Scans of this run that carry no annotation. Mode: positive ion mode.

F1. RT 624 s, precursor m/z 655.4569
> 30 %: 327.2278, 337.1823, 355.1898, 359.2561. 5–30 %: 133.0848, 149.0570, 289.1666, 321.2445, 325.2135, 328.2301, 338.1870, 346.2734, 352.2549, 353.1815, 354.1751, 356.1970, 357.1975, 357.2309, 360.2559, 371.1891, 372.1960, 653.3221.

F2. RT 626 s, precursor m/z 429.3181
> 30 %: 429.3168. 5–30 %: 121.1037, 145.0987, 162.9364, 165.0849, 170.0379, 175.0693, 226.0735, 238.1404, 253.1011, 263.1250, 321.2112, 330.2248, 331.2116, 335.1654, 337.1801, 353.1848, 355.1898, 355.2552, 356.1923, 363.1172, 371.1841.

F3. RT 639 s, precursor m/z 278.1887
> 30 %: 149.0232. 5–30 %: 95.0888, 105.0742, 111.0745, 124.1081, 135.1193, 150.0251, 154.0790, 157.0982, 159.0751, 177.1612, 186.1255, 191.0852, 192.9049, 201.0478, 233.9779, 234.1252, 235.1287, 237.1110, 249.1532, 260.1671, 278.1857.

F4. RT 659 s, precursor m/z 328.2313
> 30 %: 110.1027, 115.0543, 121.1026, 130.8583, 161.1199, 178.1655, 183.0270, 187.1156, 199.0966, 200.9971, 212.1205, 227.0209, 236.0135, 253.1046, 271.1594, 277.0203, 303.1877, 308.2919, 309.2773, 309.3040, 310.3069, 322.1585.

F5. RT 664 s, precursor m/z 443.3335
> 30 %: 443.3355. 5–30 %: 123.0475, 147.1243, 161.1301, 163.1194, 165.0877, 181.0532, 188.0140, 191.0048, 194.0829, 196.1153, 217.1966, 267.1613, 304.9138, 314.9215, 320.1104, 335.1654, 337.2735, 346.0102, 378.2141, 405.1816, 409.7111.

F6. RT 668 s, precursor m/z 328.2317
> 30 %: 95.0849, 135.1196, 139.1089, 139.8931, 141.1301, 149.1298, 167.0112, 179.9821, 182.1406, 192.0170, 193.1010, 196.8647, 215.8948, 245.0331, 267.1623, 282.0684, 285.1775, 285.2957, 304.1852, 308.2950, 309.2789, 326.3761.

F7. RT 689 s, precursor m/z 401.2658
> 30 %: 401.2654. 5–30 %: 84.9741, 95.0838, 109.0953, 113.0594, 116.9790, 121.0841, 126.0019, 149.1540, 255.1292, 267.1709, 299.2293, 317.1687, 325.2052, 333.2733, 339.2170, 341.2322, 343.1945, 359.2077, 360.1954, 395.9597, 399.3030.

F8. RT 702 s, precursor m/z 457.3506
> 30 %: 457.3469. 5–30 %: 91.0563, 115.0351, 121.0667, 137.0652, 167.0343, 198.9676, 211.1056, 215.1826, 256.2672, 264.1289, 270.2567, 311.1127, 321.2208, 325.1838, 331.1326, 335.1699, 337.1786, 338.1916, 354.2009, 355.1923, 370.1664.

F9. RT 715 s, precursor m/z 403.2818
> 30 %: 171.1375, 403.2807. 5–30 %: 122.0703, 133.0644, 172.1395. ≤ 5 %: 72.9607, 101.0630, 117.9563, 119.9514, 157.0980, 168.0092, 233.0786, 274.1533, 295.9385, 305.2292, 313.1526, 316.1709, 322.2686, 343.2592, 355.2063, 355.2737, 365.3210.

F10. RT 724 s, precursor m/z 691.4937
> 30 %: 691.4957. 5–30 %: 133.0825, 168.1052, 175.0326, 181.9486, 185.0791, 200.9379, 206.7785, 210.1161, 232.0633, 235.0095, 264.8821, 279.2346, 288.1972, 318.2390, 345.1971, 358.1612, 377.2679, 420.7810, 547.2733, 549.0836, 566.9352.

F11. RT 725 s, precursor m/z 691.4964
> 30 %: 691.4946. 5–30 %: 83.9858, 106.0648, 114.0672, 145.8133, 158.0715, 205.9249, 269.1176, 289.0687, 291.0559, 329.2183, 335.1742, 357.1991, 371.2688, 377.2686, 419.1154, 460.9418, 525.9328, 547.1246, 568.7310, 573.3146, 661.9444.

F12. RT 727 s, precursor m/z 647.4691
> 30 %: 647.4713. 5–30 %: 154.0488, 171.0998, 213.0305, 255.2150, 283.0909, 296.2742, 301.0145, 309.3343, 330.9696, 333.2831, 343.2168, 349.2232, 351.2586, 365.1119, 373.2298, 387.1730, 563.8727, 565.1194, 577.2953, 592.9649, 637.0820.

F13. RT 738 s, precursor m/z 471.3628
> 30 %: 471.3645. 5–30 %: 124.0882, 140.0701, 146.9122, 170.9750, 171.0737, 175.0300, 191.0129, 201.0224, 263.1057, 274.9266, 290.1983, 307.1077, 309.0545, 318.0402, 329.1422, 333.1750, 338.3364, 384.1632, 409.0677, 431.1725, 432.2769.

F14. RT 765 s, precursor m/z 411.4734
> 30 %: 411.4769. 5–30 %: 110.0670, 124.9687, 150.0535, 159.0234, 160.9911, 163.8868, 167.0394, 171.0086, 174.9904, 183.8614, 207.8889, 209.0972, 213.0390, 215.2526, 216.2628, 217.0323, 242.2871, 243.2409, 281.1809, 298.1718, 403.0793.

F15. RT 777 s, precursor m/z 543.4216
> 30 %: 543.4189. 5–30 %: 120.0866, 159.1125, 178.9969, 182.8952, 190.0088, 199.0293, 240.9278, 241.0389, 251.1256, 273.0184, 294.1158, 329.1278, 336.9121, 403.7144, 427.1988, 443.2338, 482.7534, 497.4107, 507.3324, 541.3605, 541.4022.

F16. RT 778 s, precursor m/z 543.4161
> 30 %: 543.4219. 5–30 %: 123.0607, 128.0698, 140.0295, 163.0431, 164.9829, 176.1230, 178.1283, 185.1116, 213.0565, 266.1777, 318.8986, 325.9585, 331.1973, 344.0313, 369.0504, 375.1605, 388.0847, 405.1413, 418.8953, 448.1602, 498.2311.

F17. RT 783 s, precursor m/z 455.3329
> 30 %: 455.3336. 5–30 %: 164.1083, 172.0814, 203.0227, 215.0486, 217.1935, 249.9740, 257.1588, 298.2505, 302.1086, 311.2178, 317.1369, 341.2016, 343.2277, 351.2281, 355.3378, 355.7239, 373.7852, 408.6979, 414.9503, 437.0826, 453.3298.

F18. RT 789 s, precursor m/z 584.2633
> 30 %: 299.1394. 5–30 %: 286.1311, 297.1228, 300.1417. ≤ 5 %: 227.1167, 269.1042, 271.1072, 271.1431, 287.1336, 298.1283, 301.1461, 584.2614.

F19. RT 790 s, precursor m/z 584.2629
> 30 %: 299.1394. 5–30 %: 227.1176, 286.1308, 297.1229, 300.1414, 584.2621. ≤ 5 %: 269.1053, 271.1072, 271.1434, 287.1339, 298.1273.

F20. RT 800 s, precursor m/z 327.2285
> 30 %: 284.2927, 327.2273. 5–30 %: 51.9743, 95.0927, 116.9738, 124.0815, 140.0676, 148.0854, 164.8756, 165.1105, 190.0964, 192.8745, 197.8895, 212.8999, 215.8903, 217.1506, 217.8853, 238.8772, 245.8814, 261.8926, 325.1729, 325.2129.

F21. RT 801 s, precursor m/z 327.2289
> 30 %: 284.2926, 327.2294. 5–30 %: 102.0903, 115.9636, 116.9704, 124.0926, 155.1560, 163.1472, 184.0745, 187.2243, 196.2014, 199.1162, 203.0680, 214.2449, 215.8895, 217.8845, 222.8604, 256.2631, 273.2220, 280.2220, 285.2944, 325.2122.

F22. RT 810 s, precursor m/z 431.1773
> 30 %: 431.1775. 5–30 %: 147.0061, 158.9623, 163.1548, 170.9984, 177.0078, 179.0633, 183.9936, 196.1736, 212.9173, 229.0873, 230.1143, 255.1292, 299.0966, 301.1454, 303.8386, 327.2313, 374.1029, 415.1424, 416.1503, 426.6894, 429.3666.

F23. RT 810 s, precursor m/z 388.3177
> 30 %: 149.0223. 5–30 %: 45.9761, 121.0951, 134.8263, 139.0058, 150.0244, 167.0086, 167.0369, 187.1044, 210.0267, 214.0587, 219.0665, 224.0489, 228.9098, 258.8894, 273.1465, 287.2295, 342.3158, 343.2277, 355.2704, 357.2022, 386.3311.

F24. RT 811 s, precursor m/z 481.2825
> 30 %: 481.2815. 5–30 %: 91.0544, 103.0788, 140.0648, 158.9925, 162.0725, 167.0498, 184.8845, 201.0310, 264.7334, 265.1508, 294.1840, 311.2075, 333.2336, 343.2169, 345.6516, 366.3329, 425.8114, 439.3089, 441.3652, 478.3612, 479.3364.

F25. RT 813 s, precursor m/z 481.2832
> 30 %: 481.2838. 5–30 %: 107.0928, 169.0416, 174.9884, 203.8790, 209.8972, 218.0616, 246.0985, 269.0425, 282.0251, 290.8998, 292.0977, 295.1291, 339.1048, 343.1174, 343.2131, 353.1120, 365.2106, 403.3590, 425.2537, 478.3959, 479.3442.

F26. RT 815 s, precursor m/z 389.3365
> 30 %: 149.0239. 5–30 %: 107.0826, 119.0932, 121.0251, 175.1063, 202.1626, 204.0862, 213.1640, 215.1478, 221.1840, 241.2025, 246.1546, 250.0872, 262.1588, 292.0060, 327.2266, 343.1910, 350.2529, 373.2744, 387.1910, 387.2792, 389.3392.

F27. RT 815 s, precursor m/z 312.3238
> 30 %: 312.3253. 5–30 %: 102.0916, 116.1078, 121.0557, 121.1017, 137.9673, 143.0850, 146.0750, 149.1322, 150.1364, 170.0873, 174.9906, 176.9867, 210.8775, 223.1102, 230.1372, 254.1491, 255.0118, 257.2705, 284.3062, 310.1353, 310.3115.

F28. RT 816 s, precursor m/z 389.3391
> 30 %: 149.0225. 5–30 %: 86.0697, 118.9610, 121.0267, 129.9709, 147.1303, 149.1541, 149.9514, 179.1059, 184.8953, 189.1604, 197.0377, 230.1566, 240.0955, 252.8073, 261.1800, 271.2346, 272.2439, 302.1502, 351.1575, 387.2384, 389.3440.

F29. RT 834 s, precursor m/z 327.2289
> 30 %: 327.2291. 5–30 %: 146.9146, 166.0928, 176.8564, 192.8748, 215.8900, 217.8846, 228.8948, 233.8981, 235.8960, 238.8846, 243.8871, 325.2120. ≤ 5 %: 106.0729, 143.0184, 149.0909, 158.2014, 203.8846, 213.1291, 232.8907, 247.2442, 257.1461.

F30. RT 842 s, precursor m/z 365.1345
> 30 %: 327.2268. 5–30 %: 89.9576, 103.0566, 130.8357, 150.9852, 165.0518, 176.1547, 179.0101, 184.8828, 184.9845, 191.0349, 200.0120, 216.1052, 257.2354, 277.0731, 313.2304, 318.2175, 322.1834, 325.2161, 363.2135, 363.2955, 365.1393.

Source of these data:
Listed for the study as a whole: Homo sapiens, Rattus norvegicus
Acquired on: maXis
Preparation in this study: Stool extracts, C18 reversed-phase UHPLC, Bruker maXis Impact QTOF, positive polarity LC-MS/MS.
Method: C18 RP-UHPLC, positive mode, Bruker maXis Impact
Material: stool
Dataset: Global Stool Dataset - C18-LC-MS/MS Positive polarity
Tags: Stool
